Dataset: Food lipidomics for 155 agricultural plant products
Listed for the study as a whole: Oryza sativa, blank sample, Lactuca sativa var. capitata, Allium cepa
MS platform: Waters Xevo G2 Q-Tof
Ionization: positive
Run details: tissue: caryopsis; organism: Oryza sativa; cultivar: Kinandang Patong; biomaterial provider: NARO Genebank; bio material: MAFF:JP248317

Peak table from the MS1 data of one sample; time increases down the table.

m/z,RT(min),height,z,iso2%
1043.9624,11.56,7.5e2,-,-
1029.9720,11.57,8.8e2,-,-
876.8016,11.57,6.3e2,-,-
211.1323,11.57,9.5e2,-,-
229.1405,11.57,6.6e2,-,-
478.3539,11.57,6.5e2,-,-
111.0789,11.59,8.5e2,-,-
328.2691,11.59,5.9e2,-,-
171.1477,11.60,1.1e3,-,-
205.0797,11.60,8.4e2,-,-
318.1914,11.60,6.8e2,-,-
420.3181,11.60,1.9e3,-,-
193.1457,11.60,1.1e3,-,-
155.1063,11.60,9.3e2,-,-
226.1864,11.60,8.0e2,-,-
399.3447,11.61,1.4e3,-,-
151.0969,11.61,9.5e2,-,-
449.3399,11.62,1.1e3,-,-
227.1293,11.62,1.0e3,-,-
293.1739,11.62,7.2e2,-,-
211.1309,11.62,1.0e3,-,-
193.1421,11.62,9.5e2,-,-
338.3400,11.63,7.9e2,-,-
413.2705,11.63,7.6e2,-,-
195.1237,11.63,6.5e2,-,-
279.1642,11.63,1.8e3,-,-
165.0947,11.63,6.4e2,-,-
271.1556,11.63,6.0e2,-,-
163.1332,11.63,8.0e2,-,-
183.1028,11.64,1.2e3,-,-
185.1158,11.64,6.2e2,-,-
420.3182,11.64,1.9e3,-,-
428.3770,11.64,8.2e2,-,-
874.7911,11.64,8.0e2,-,-
1002.9411,11.65,1.2e3,-,-
1041.9779,11.65,7.0e2,-,-
371.3172,11.65,1.3e3,-,-
102.0923,11.65,6.7e2,-,-
436.3419,11.66,7.4e2,-,-
169.0866,11.67,1.2e3,-,-
229.1454,11.67,7.5e2,-,-
1003.9630,11.68,7.0e2,-,-
255.1591,11.68,7.6e2,-,-
420.3357,11.68,7.5e2,-,-
413.2678,11.68,7.2e2,-,-
195.1252,11.69,8.2e2,-,-
428.3883,11.69,1.0e3,-,-
101.0608,11.69,7.9e2,-,-
207.1589,11.69,6.6e2,-,-
995.8787,11.70,9.0e2,-,-
309.2308,11.70,7.5e2,-,-
157.0867,11.70,6.9e2,-,-
478.3521,11.70,6.0e2,-,-
188.9590,11.70,1.6e3,-,-
227.1274,11.70,1.3e3,-,-
965.9474,11.70,7.2e2,-,-
211.1371,11.70,7.1e2,-,-
251.1875,11.71,1.8e3,-,-
372.3145,11.71,6.4e2,-,-
190.9576,11.71,1.5e3,-,-
444.4108,11.72,9.5e2,-,-
157.0905,11.72,7.1e2,-,-
171.1500,11.72,1.3e3,-,-
450.3402,11.72,7.1e2,-,-
205.0868,11.72,6.4e2,-,-
155.1055,11.73,1.1e3,-,-
371.3139,11.73,8.9e2,-,-
114.0926,11.73,6.2e2,-,-
201.1132,11.73,6.8e2,-,-
477.3669,11.73,6.2e2,-,-
228.1969,11.74,1.9e3,-,-
399.3408,11.74,1.2e3,-,-
171.1480,11.74,1.0e3,-,-
413.2658,11.74,7.2e2,-,-
193.1438,11.74,9.7e2,-,-
444.4036,11.74,1.1e3,-,-
400.3482,11.74,8.7e2,-,-
237.1720,11.77,6.7e2,-,-
1031.9758,11.78,1.6e3,1,-
996.9036,11.78,8.8e2,1,-
139.0479,11.78,7.4e2,-,-
207.1586,11.78,6.1e2,-,-
1038.8831,11.79,6.7e2,-,-
995.9023,11.80,1.5e3,-,-
1031.9647,11.82,1.2e3,-,-
1022.9254,11.84,9.7e2,-,-
413.2627,11.84,5.9e2,-,-
1057.9783,11.86,1.5e3,1,36
213.1489,11.88,6.4e2,-,-
1021.9139,11.89,1.6e3,1,-
449.3371,11.89,8.8e2,-,-
1038.9035,11.89,7.3e2,-,-
422.2883,11.90,8.2e2,-,-
167.0348,11.90,7.1e2,-,-
251.1855,11.91,1.7e3,-,-
226.1863,11.91,8.7e2,-,-
171.1483,11.92,1.1e3,-,-
1058.9744,11.93,1.3e3,-,-
165.0908,11.93,7.6e2,-,-
188.9588,11.95,1.6e3,-,-
449.3404,11.95,1.1e3,-,-
205.0890,11.95,6.5e2,-,-
183.1047,11.95,7.5e2,-,-
155.1078,11.95,6.9e2,-,-
416.3729,11.95,6.0e2,-,-
193.1451,11.96,1.2e3,-,-
1057.9873,11.96,9.6e2,-,-
1195.1193,11.96,7.5e2,-,-
1019.9577,11.96,6.9e2,-,-
371.3173,11.96,7.7e2,-,-
428.3870,11.96,7.3e2,-,-
227.1290,11.97,1.1e3,-,-
225.1110,11.97,8.4e2,-,-
171.1010,11.97,7.6e2,-,-
384.3452,11.98,6.0e2,-,-
139.0482,11.99,7.4e2,-,-
251.1944,11.99,7.1e2,-,-
211.1301,11.99,6.9e2,-,-
444.4044,11.99,1.1e3,-,-
1057.9890,11.99,6.8e2,-,-
103.1124,12.01,1.3e3,-,-
1018.9865,12.01,1.2e3,-,-
1195.1196,12.01,8.1e2,-,-
102.0927,12.01,6.3e2,-,-
183.1028,12.02,9.8e2,-,-
185.1181,12.02,6.6e2,-,-
279.1558,12.02,1.5e3,-,-
151.0935,12.02,1.2e3,-,-
449.3413,12.02,1.1e3,-,-
199.1707,12.02,6.5e2,-,-
794.7285,12.02,6.2e2,-,-
267.1468,12.03,7.3e2,-,-
902.8105,12.03,6.8e2,-,-
157.0860,12.03,6.7e2,-,-
115.0764,12.03,6.7e2,-,-
428.3768,12.04,7.1e2,-,-
207.1565,12.04,6.8e2,-,-
116.1087,12.04,6.2e2,-,-
171.1510,12.04,1.3e3,-,-
169.0876,12.04,1.0e3,-,-
420.3190,12.05,1.7e3,-,-
1017.9585,12.05,1.5e3,-,-
171.1033,12.05,6.3e2,-,-
114.0918,12.05,6.1e2,-,-
399.3468,12.05,1.1e3,-,-
211.1358,12.05,7.8e2,-,-
227.1269,12.06,1.3e3,-,-
151.0980,12.06,1.0e3,-,-
309.2253,12.06,8.6e2,-,-
139.0437,12.06,7.3e2,-,-
211.0925,12.06,6.1e2,-,-
251.1867,12.06,1.8e3,-,-
211.1322,12.06,7.2e2,-,-
255.1554,12.07,7.3e2,-,-
237.1702,12.07,6.5e2,-,-
1044.9908,12.07,1.1e3,-,-
444.4018,12.07,8.4e2,1,-
183.1000,12.07,6.6e2,-,-
167.1091,12.07,6.5e2,-,-
449.3422,12.08,9.1e2,-,-
163.1313,12.08,8.7e2,-,-
309.2294,12.08,7.1e2,-,-
114.0885,12.08,6.2e2,-,-
183.1046,12.09,1.0e3,-,-
229.1416,12.09,6.5e2,-,-
195.1256,12.09,1.0e3,-,-
198.1641,12.09,6.0e2,-,-
185.1181,12.10,1.0e3,-,-
338.3397,12.10,8.0e2,-,-
155.1081,12.10,6.2e2,-,-
251.1879,12.11,1.5e3,-,-
399.3481,12.11,1.2e3,-,-
123.0794,12.11,7.4e2,-,-
211.1299,12.12,1.0e3,-,-
293.1728,12.12,6.6e2,-,-
157.0844,12.12,6.8e2,-,-
371.3153,12.13,1.1e3,-,-
139.0500,12.13,6.7e2,-,-
251.1851,12.13,2.0e3,-,-
257.1392,12.13,1.0e3,-,-
1004.9500,12.14,8.0e2,-,-
436.3476,12.14,6.8e2,-,-
211.0946,12.14,6.2e2,-,-
171.1499,12.15,1.4e3,-,-
167.0355,12.15,7.0e2,-,-
444.4120,12.15,6.2e2,-,-
413.2744,12.16,1.1e3,-,-
205.0833,12.16,6.5e2,-,-
128.1074,12.16,8.6e2,-,-
151.0959,12.16,8.4e2,-,-
227.1291,12.17,1.2e3,-,-
195.1268,12.17,7.0e2,-,-
179.1288,12.19,7.2e2,-,-
171.0993,12.19,6.5e2,-,-
211.1325,12.19,8.1e2,-,-
207.1623,12.19,7.9e2,-,-
217.1069,12.19,6.3e2,-,-
309.2241,12.20,8.5e2,1,-
338.3429,12.21,6.7e2,-,-
271.2250,12.21,7.9e2,-,-
